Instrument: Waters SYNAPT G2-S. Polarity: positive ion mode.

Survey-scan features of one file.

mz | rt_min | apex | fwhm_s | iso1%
218.870 | 21.83 | 5.3e2 | 59 | -
241.879 | 21.83 | 4.9e2 | 87 | -
207.904 | 21.83 | 4.7e2 | 64 | -
439.789 | 21.83 | 4.7e2 | 64 | -
418.770 | 21.83 | 3.0e2 | 56 | -
405.788 | 21.83 | 2.9e2 | 44 | -
354.867 | 21.83 | 2.7e2 | 36 | -
445.779 | 21.83 | 2.5e2 | 28 | -
264.896 | 21.83 | 2.4e2 | 28 | -
314.877 | 21.91 | 5.0e2 | 175 | -
304.891 | 21.91 | 3.7e2 | 80 | -
501.770 | 21.91 | 2.6e2 | 25 | -
302.820 | 21.91 | 2.2e2 | 48 | -
258.887 | 21.97 | 7.8e2 | 51 | -
362.925 | 21.97 | 5.1e2 | 136 | -
401.797 | 21.97 | 4.2e2 | 48 | -
412.764 | 21.97 | 4.1e2 | 132 | -
400.811 | 21.97 | 3.9e2 | 40 | -
259.880 | 21.97 | 3.4e2 | 36 | -
486.761 | 21.97 | 3.3e2 | 97 | -
428.037 | 21.97 | 2.6e2 | 40 | -
337.867 | 21.97 | 2.2e2 | 20 | -
335.829 | 21.97 | 2.1e2 | 76 | -
251.908 | 21.97 | 1.9e2 | 33 | -
392.809 | 22.05 | 5.8e2 | 40 | -
357.806 | 22.05 | 3.8e2 | 48 | -
479.743 | 22.05 | 3.8e2 | 25 | -
328.873 | 22.11 | 5.4e2 | 44 | -
386.843 | 22.11 | 4.7e2 | 44 | -
375.850 | 22.11 | 3.9e2 | 112 | -
319.850 | 22.11 | 3.6e2 | 36 | -
308.875 | 22.11 | 3.1e2 | 31 | -
340.804 | 22.11 | 3.1e2 | 48 | -
348.848 | 22.11 | 2.5e2 | 33 | -
487.765 | 22.11 | 2.2e2 | 44 | -
546.728 | 22.11 | 1.8e2 | 44 | -
402.804 | 22.16 | 7.8e2 | 48 | -
247.889 | 22.16 | 4.6e2 | 84 | -
317.818 | 22.16 | 4.4e2 | 159 | -
255.878 | 22.16 | 4.1e2 | 97 | -
310.872 | 22.16 | 3.9e2 | 92 | -
257.144 | 22.16 | 3.8e2 | 56 | -
398.834 | 22.16 | 3.6e2 | 84 | -
266.915 | 22.16 | 3.5e2 | 31 | -
371.837 | 22.16 | 3.4e2 | 31 | -
408.817 | 22.16 | 3.2e2 | 35 | -
395.796 | 22.16 | 3.1e2 | 48 | -
509.746 | 22.16 | 2.8e2 | 36 | -
484.761 | 22.16 | 2.8e2 | 92 | -
418.878 | 22.16 | 2.6e2 | 79 | -
278.895 | 22.16 | 2.4e2 | 41 | -
414.793 | 22.16 | 2.3e2 | 36 | -
335.857 | 22.24 | 7.2e2 | 25 | -
309.854 | 22.24 | 6.8e2 | 35 | -
385.804 | 22.24 | 5.8e2 | 79 | -
309.871 | 22.24 | 3.8e2 | 56 | -
302.855 | 22.24 | 3.3e2 | 84 | -
475.810 | 22.24 | 3.1e2 | 43 | -
485.759 | 22.24 | 2.7e2 | 31 | -
417.775 | 22.24 | 2.3e2 | 28 | -
195.886 | 22.24 | 2.0e2 | 25 | -
301.845 | 22.30 | 7.2e2 | 171 | -
462.774 | 22.30 | 5.2e2 | 23 | -
218.867 | 22.30 | 4.8e2 | 28 | -
367.840 | 22.30 | 4.5e2 | 56 | -
387.805 | 22.30 | 4.1e2 | 72 | -
356.805 | 22.30 | 4.1e2 | 72 | -
396.787 | 22.30 | 4.0e2 | 52 | -
213.888 | 22.30 | 3.3e2 | 64 | -
480.777 | 22.30 | 2.9e2 | 25 | -
434.742 | 22.30 | 2.8e2 | 28 | -
363.823 | 22.30 | 2.7e2 | 56 | -
458.770 | 22.30 | 2.7e2 | 25 | -
444.763 | 22.30 | 2.5e2 | 33 | -
321.884 | 22.30 | 2.4e2 | 48 | -
438.825 | 22.30 | 2.3e2 | 56 | -
664.170 | 22.30 | 2.0e2 | 20 | -
335.867 | 22.38 | 5.4e2 | 36 | -
461.771 | 22.38 | 5.1e2 | 68 | -
409.792 | 22.38 | 3.2e2 | 23 | -
316.869 | 22.38 | 3.0e2 | 64 | -
467.819 | 22.38 | 2.5e2 | 23 | -
501.761 | 22.38 | 2.3e2 | 16 | -
209.929 | 22.44 | 6.4e2 | 35 | -
289.856 | 22.44 | 4.0e2 | 64 | -
235.872 | 22.44 | 3.8e2 | 33 | -
268.878 | 22.44 | 3.7e2 | 31 | -
353.832 | 22.44 | 3.7e2 | 36 | -
453.790 | 22.44 | 3.6e2 | 56 | -
299.831 | 22.44 | 3.3e2 | 28 | -
357.833 | 22.44 | 3.1e2 | 25 | -
296.836 | 22.44 | 2.8e2 | 76 | -
276.905 | 22.44 | 2.4e2 | 48 | -
298.876 | 22.44 | 2.3e2 | 36 | -
327.839 | 22.44 | 2.1e2 | 72 | -
385.846 | 22.52 | 1.1e3 | 67 | -
407.815 | 22.52 | 6.1e2 | 31 | -
554.254 | 22.52 | 4.4e2 | 100 | -
375.815 | 22.52 | 4.0e2 | 84 | -
434.777 | 22.52 | 3.9e2 | 69 | -
492.778 | 22.52 | 3.8e2 | 44 | -
391.806 | 22.52 | 3.6e2 | 48 | -
411.754 | 22.52 | 3.2e2 | 44 | -
421.780 | 22.52 | 3.1e2 | 44 | -
343.832 | 22.52 | 2.5e2 | 36 | -
475.764 | 22.52 | 2.4e2 | 40 | -
446.774 | 22.52 | 2.2e2 | 33 | -
537.779 | 22.52 | 2.1e2 | 41 | -
354.874 | 22.52 | 1.9e2 | 28 | -
234.863 | 22.57 | 7.9e2 | 123 | -
286.915 | 22.57 | 3.5e2 | 28 | -
276.881 | 22.57 | 3.1e2 | 23 | -
230.928 | 22.57 | 2.9e2 | 36 | -
383.845 | 22.57 | 2.5e2 | 23 | -
362.789 | 22.57 | 2.1e2 | 36 | -
362.817 | 22.57 | 2.0e2 | 36 | -
313.881 | 22.63 | 1.2e3 | 125 | -
328.877 | 22.63 | 7.0e2 | 120 | -
269.870 | 22.63 | 6.0e2 | 117 | -
257.148 | 22.63 | 5.4e2 | 23 | -
401.801 | 22.63 | 5.0e2 | 72 | -
247.894 | 22.63 | 4.6e2 | 51 | -
196.909 | 22.63 | 3.7e2 | 33 | -
248.880 | 22.63 | 3.6e2 | 56 | -
236.906 | 22.63 | 3.4e2 | 36 | -
314.872 | 22.63 | 3.4e2 | 51 | -
560.260 | 22.63 | 3.3e2 | 35 | -
251.874 | 22.63 | 2.8e2 | 31 | -
424.785 | 22.63 | 2.8e2 | 48 | -
554.746 | 22.63 | 2.8e2 | 67 | -
402.776 | 22.63 | 2.6e2 | 28 | -
282.904 | 22.71 | 6.3e2 | 84 | -
239.876 | 22.71 | 5.9e2 | 104 | -
302.888 | 22.71 | 4.8e2 | 68 | -
269.905 | 22.71 | 4.5e2 | 41 | -
507.754 | 22.71 | 3.3e2 | 40 | -
368.837 | 22.71 | 2.9e2 | 48 | -
250.896 | 22.77 | 9.3e2 | 21 | -
318.857 | 22.77 | 6.6e2 | 123 | -
209.926 | 22.77 | 5.6e2 | 80 | -
194.936 | 22.77 | 4.6e2 | 25 | -
241.879 | 22.77 | 4.6e2 | 20 | -
319.850 | 22.77 | 4.5e2 | 48 | -
209.938 | 22.77 | 3.7e2 | 31 | -
386.845 | 22.77 | 3.3e2 | 28 | -
229.141 | 22.77 | 3.2e2 | 28 | -
391.813 | 22.77 | 3.1e2 | 21 | -
354.865 | 22.77 | 2.7e2 | 40 | -
224.129 | 22.77 | 2.4e2 | 36 | -
399.834 | 22.77 | 1.8e2 | 31 | -
267.875 | 22.85 | 9.4e2 | 115 | -
246.889 | 22.85 | 4.9e2 | 97 | -
251.899 | 22.85 | 4.5e2 | 67 | -
332.849 | 22.85 | 4.4e2 | 89 | -
480.279 | 22.85 | 3.9e2 | 61 | -
304.894 | 22.85 | 3.5e2 | 48 | -
380.822 | 22.85 | 3.3e2 | 76 | -
309.939 | 22.85 | 3.2e2 | 28 | -
244.909 | 22.85 | 2.9e2 | 41 | -
363.809 | 22.85 | 2.8e2 | 31 | -
421.815 | 22.85 | 2.0e2 | 44 | -
223.907 | 22.90 | 4.7e2 | 72 | -
310.861 | 22.90 | 3.5e2 | 20 | -
309.848 | 22.90 | 2.6e2 | 43 | -
264.897 | 22.90 | 2.4e2 | 64 | -
196.894 | 22.90 | 2.0e2 | 25 | -
470.797 | 22.98 | 6.1e2 | 64 | -
348.887 | 22.98 | 4.7e2 | 15 | -
270.904 | 22.98 | 4.1e2 | 56 | -
429.770 | 22.98 | 3.4e2 | 84 | -
347.853 | 23.04 | 7.9e2 | 92 | -
296.903 | 23.04 | 6.5e2 | 120 | -
255.877 | 23.04 | 5.6e2 | 43 | -
290.863 | 23.04 | 5.4e2 | 44 | -
345.856 | 23.04 | 4.7e2 | 79 | -
281.866 | 23.04 | 4.5e2 | 87 | -
469.754 | 23.04 | 4.4e2 | 33 | -
408.786 | 23.04 | 2.9e2 | 25 | -
496.749 | 23.04 | 2.1e2 | 28 | -
179.918 | 23.10 | 6.3e2 | 61 | -
355.071 | 23.10 | 4.9e2 | 43 | -
280.867 | 23.10 | 4.1e2 | 112 | -
613.155 | 23.10 | 3.4e2 | 76 | -
139.988 | 23.10 | 2.8e2 | 40 | -
186.899 | 23.10 | 2.6e2 | 64 | -
507.745 | 23.10 | 2.6e2 | 28 | -
275.893 | 23.18 | 6.7e2 | 61 | -
419.781 | 23.18 | 4.7e2 | 124 | -
474.770 | 23.18 | 4.3e2 | 84 | -
234.899 | 23.18 | 4.0e2 | 31 | -
194.935 | 23.18 | 4.0e2 | 40 | -
464.780 | 23.18 | 3.5e2 | 40 | -
439.786 | 23.18 | 3.5e2 | 56 | -
368.829 | 23.18 | 2.8e2 | 21 | -
409.789 | 23.18 | 2.7e2 | 41 | -
330.856 | 23.18 | 2.7e2 | 33 | -
267.877 | 23.23 | 9.4e2 | 68 | -
370.831 | 23.23 | 5.0e2 | 33 | -
408.826 | 23.23 | 3.8e2 | 108 | -
375.817 | 23.31 | 4.8e2 | 44 | -
425.832 | 23.31 | 4.7e2 | 41 | -
397.832 | 23.31 | 4.7e2 | 84 | -
281.859 | 23.31 | 4.4e2 | 44 | -
417.808 | 23.31 | 3.2e2 | 72 | -
357.808 | 23.31 | 3.2e2 | 112 | -
380.830 | 23.31 | 2.5e2 | 28 | -
396.792 | 23.37 | 6.3e2 | 117 | -
368.837 | 23.37 | 4.3e2 | 28 | -
336.864 | 23.37 | 3.6e2 | 51 | -
194.909 | 23.37 | 3.5e2 | 28 | -
371.830 | 23.37 | 3.4e2 | 36 | -
395.791 | 23.37 | 3.2e2 | 56 | -
259.883 | 23.37 | 3.1e2 | 59 | -
375.843 | 23.37 | 3.0e2 | 33 | -
217.102 | 23.37 | 2.8e2 | 48 | -
273.892 | 23.37 | 2.2e2 | 36 | -
505.803 | 23.37 | 2.2e2 | 64 | -
331.844 | 23.45 | 6.7e2 | 28 | -
409.817 | 23.45 | 4.9e2 | 143 | -
479.746 | 23.45 | 4.4e2 | 72 | -
560.256 | 23.45 | 4.1e2 | 40 | -
430.911 | 23.45 | 3.6e2 | 40 | -
425.798 | 23.45 | 3.6e2 | 117 | -
439.795 | 23.45 | 3.5e2 | 33 | -
485.769 | 23.45 | 2.6e2 | 23 | -
485.794 | 23.45 | 2.4e2 | 20 | -
527.155 | 23.45 | 2.1e2 | 20 | -
457.771 | 23.45 | 2.0e2 | 16 | -
266.914 | 23.51 | 5.1e2 | 48 | -
408.791 | 23.51 | 4.5e2 | 64 | -
235.871 | 23.51 | 3.9e2 | 40 | -
477.774 | 23.51 | 3.1e2 | 87 | -
412.790 | 23.51 | 3.0e2 | 68 | -
393.822 | 23.51 | 2.9e2 | 95 | -
258.889 | 23.56 | 7.4e2 | 40 | -
302.078 | 23.56 | 4.4e2 | 151 | -
251.899 | 23.56 | 4.0e2 | 31 | -
263.864 | 23.56 | 2.9e2 | 36 | -
460.809 | 23.56 | 2.8e2 | 59 | -
195.886 | 23.56 | 2.6e2 | 31 | -
242.924 | 23.56 | 2.5e2 | 56 | -
169.909 | 23.56 | 2.3e2 | 36 | -
402.775 | 23.56 | 2.3e2 | 28 | -
256.927 | 23.56 | 2.1e2 | 28 | -
279.865 | 23.64 | 2.1e3 | 220 | -
309.866 | 23.64 | 8.9e2 | 44 | -
257.886 | 23.64 | 6.8e2 | 148 | -
340.838 | 23.64 | 4.7e2 | 87 | -
319.856 | 23.64 | 4.3e2 | 33 | -
417.814 | 23.64 | 3.9e2 | 44 | -
359.839 | 23.64 | 3.9e2 | 125 | -
413.796 | 23.64 | 3.1e2 | 40 | -
251.906 | 23.64 | 2.9e2 | 28 | -
367.798 | 23.64 | 2.6e2 | 36 | -
438.821 | 23.64 | 2.5e2 | 35 | -
237.936 | 23.64 | 2.4e2 | 28 | -
318.854 | 23.70 | 1.0e3 | 25 | -
418.775 | 23.70 | 4.1e2 | 107 | -
316.872 | 23.70 | 3.6e2 | 49 | -
324.837 | 23.70 | 3.4e2 | 44 | -
203.051 | 23.70 | 3.1e2 | 36 | -
397.789 | 23.70 | 2.9e2 | 44 | -
335.828 | 23.70 | 2.7e2 | 36 | -
238.886 | 23.70 | 2.5e2 | 28 | -
403.806 | 23.78 | 4.0e2 | 112 | -
242.879 | 23.78 | 3.9e2 | 64 | -
424.790 | 23.78 | 3.8e2 | 143 | -
235.874 | 23.78 | 3.1e2 | 23 | -
313.849 | 23.78 | 3.1e2 | 40 | -
225.914 | 23.78 | 3.1e2 | 36 | -
196.910 | 23.78 | 3.0e2 | 64 | -
323.832 | 23.78 | 3.0e2 | 35 | -
391.823 | 23.78 | 2.9e2 | 21 | -
507.751 | 23.78 | 2.9e2 | 53 | -
369.798 | 23.78 | 2.7e2 | 40 | -
324.832 | 23.84 | 6.4e2 | 72 | -
328.872 | 23.84 | 5.5e2 | 48 | -
188.938 | 23.84 | 5.3e2 | 36 | -
194.906 | 23.84 | 5.3e2 | 28 | -
407.815 | 23.84 | 5.1e2 | 35 | -
270.907 | 23.84 | 4.8e2 | 36 | -
164.930 | 23.84 | 4.1e2 | 112 | -
280.907 | 23.84 | 2.3e2 | 48 | -
664.165 | 23.84 | 2.3e2 | 40 | -
367.824 | 23.91 | 6.3e2 | 36 | -
352.830 | 23.91 | 4.2e2 | 81 | -
405.851 | 23.91 | 4.1e2 | 40 | -
501.765 | 23.91 | 3.2e2 | 31 | -
355.068 | 23.91 | 2.9e2 | 40 | -
333.863 | 23.91 | 2.6e2 | 36 | -
241.885 | 23.97 | 7.9e2 | 99 | -
275.884 | 23.97 | 7.2e2 | 35 | -
320.863 | 23.97 | 3.5e2 | 36 | -
302.848 | 23.97 | 3.4e2 | 23 | -
346.853 | 23.97 | 3.4e2 | 40 | -
412.761 | 23.97 | 3.3e2 | 69 | -
386.840 | 23.97 | 2.9e2 | 68 | -
232.889 | 23.97 | 2.9e2 | 25 | -
409.788 | 23.97 | 2.7e2 | 61 | -
353.831 | 23.97 | 2.1e2 | 28 | -
421.777 | 23.97 | 2.0e2 | 36 | -
489.766 | 23.97 | 1.9e2 | 44 | -
257.888 | 24.03 | 7.2e2 | 36 | -
247.896 | 24.03 | 4.5e2 | 59 | -
375.812 | 24.03 | 3.8e2 | 28 | -
237.870 | 24.03 | 2.7e2 | 23 | -
467.793 | 24.03 | 2.2e2 | 28 | -
509.748 | 24.03 | 2.1e2 | 31 | -
363.816 | 24.11 | 4.8e2 | 72 | -
295.874 | 24.11 | 4.7e2 | 41 | -
379.790 | 24.11 | 4.2e2 | 40 | -
325.866 | 24.11 | 2.2e2 | 23 | -
297.875 | 24.17 | 5.2e2 | 96 | -
391.812 | 24.17 | 4.1e2 | 59 | -
387.841 | 24.17 | 3.7e2 | 128 | -
304.894 | 24.17 | 3.4e2 | 36 | -
330.852 | 24.17 | 3.4e2 | 33 | -
247.883 | 24.17 | 3.2e2 | 23 | -
358.840 | 24.17 | 2.6e2 | 40 | -
256.927 | 24.17 | 2.3e2 | 28 | -
428.034 | 24.17 | 2.2e2 | 40 | -
262.865 | 24.24 | 6.6e2 | 56 | -
302.890 | 24.24 | 4.2e2 | 23 | -
347.822 | 24.24 | 4.0e2 | 28 | -
202.893 | 24.24 | 3.5e2 | 36 | -
270.902 | 24.24 | 3.0e2 | 16 | -
418.879 | 24.24 | 2.9e2 | 35 | -
316.872 | 24.24 | 2.9e2 | 28 | -
202.928 | 24.24 | 2.4e2 | 36 | -
149.927 | 24.24 | 2.4e2 | 89 | -
392.811 | 24.30 | 6.9e2 | 36 | -
339.838 | 24.30 | 6.5e2 | 40 | -
309.860 | 24.30 | 6.5e2 | 20 | -
552.746 | 24.30 | 4.5e2 | 104 | -
216.942 | 24.30 | 4.2e2 | 49 | -
381.825 | 24.30 | 3.7e2 | 44 | -
242.885 | 24.30 | 3.4e2 | 36 | -
312.838 | 24.30 | 3.2e2 | 23 | -
457.762 | 24.30 | 3.1e2 | 44 | -
480.273 | 24.30 | 2.9e2 | 53 | -
368.839 | 24.30 | 2.7e2 | 31 | -
404.802 | 24.38 | 3.5e2 | 43 | -
462.770 | 24.38 | 3.4e2 | 31 | -
298.876 | 24.38 | 2.7e2 | 28 | -
286.885 | 24.38 | 2.7e2 | 33 | -
316.864 | 24.38 | 2.6e2 | 20 | -
370.053 | 24.38 | 2.5e2 | 28 | -
284.875 | 24.38 | 2.4e2 | 48 | -
361.871 | 24.38 | 1.9e2 | 28 | -
296.906 | 24.44 | 8.1e2 | 84 | -
314.885 | 24.44 | 3.8e2 | 48 | -
278.834 | 24.44 | 3.1e2 | 72 | -
296.866 | 24.44 | 2.5e2 | 31 | -
320.855 | 24.44 | 2.2e2 | 25 | -
347.846 | 24.50 | 7.0e2 | 28 | 37
262.856 | 24.50 | 5.4e2 | 23 | -
323.829 | 24.50 | 3.4e2 | 36 | -
263.860 | 24.50 | 3.0e2 | 16 | -
441.790 | 24.50 | 2.5e2 | 92 | -
198.895 | 24.50 | 2.4e2 | 28 | -
244.912 | 24.57 | 4.6e2 | 28 | -
354.867 | 24.57 | 3.8e2 | 68 | -
485.796 | 24.57 | 2.3e2 | 31 | -
324.890 | 24.57 | 1.8e2 | 28 | -
179.911 | 24.63 | 3.0e2 | 20 | -
329.840 | 24.71 | 7.5e2 | 16 | -
